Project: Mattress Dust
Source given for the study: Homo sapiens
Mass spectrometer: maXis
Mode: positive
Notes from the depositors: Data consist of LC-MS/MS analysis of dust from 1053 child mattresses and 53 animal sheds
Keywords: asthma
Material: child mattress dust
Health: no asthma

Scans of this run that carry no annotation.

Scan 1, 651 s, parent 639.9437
133.0856 / 333; 144.0768 / 999; 155.0961 / 277; 166.0869 / 232; 177.1113 / 527; 188.0990 / 275; 221.1430 / 358; 377.2141 / 265

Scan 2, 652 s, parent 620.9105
144.0762 / 57; 166.0903 / 41; 177.1087 / 102; 221.1378 / 34; 333.1931 / 36; 377.2161 / 50; 455.3430 / 32; 525.2859 / 33; 569.3161 / 37; 620.9111 / 999

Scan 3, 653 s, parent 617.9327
133.0850 / 999; 144.0735 / 433; 161.1195 / 307; 166.0906 / 291; 177.1093 / 670; 188.1023 / 299; 221.1411 / 393; 333.1823 / 327; 377.2068 / 267; 378.2285 / 317; 421.2396 / 301; 499.3661 / 271; 613.3486 / 259; 615.4462 / 708

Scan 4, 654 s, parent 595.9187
124.0804 / 845; 133.0844 / 633; 144.0757 / 712; 166.0878 / 733; 177.1124 / 870; 188.0996 / 999; 210.1139 / 458; 269.2448 / 441; 283.2597 / 570; 333.1888 / 549; 377.2115 / 841; 419.2183 / 495; 421.2374 / 803

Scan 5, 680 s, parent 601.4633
601.4632 / 999

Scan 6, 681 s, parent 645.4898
643.4683 / 31; 645.4902 / 999

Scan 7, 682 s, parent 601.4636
601.4631 / 999

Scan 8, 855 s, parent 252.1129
133.0885 / 142; 134.0952 / 291; 144.0796 / 69; 145.0866 / 121; 146.0960 / 185; 148.1111 / 84; 158.0937 / 113; 159.1027 / 83; 160.1115 / 145; 176.1416 / 999; 177.1452 / 144; 184.0506 / 101; 212.0800 / 70; 252.1122 / 662
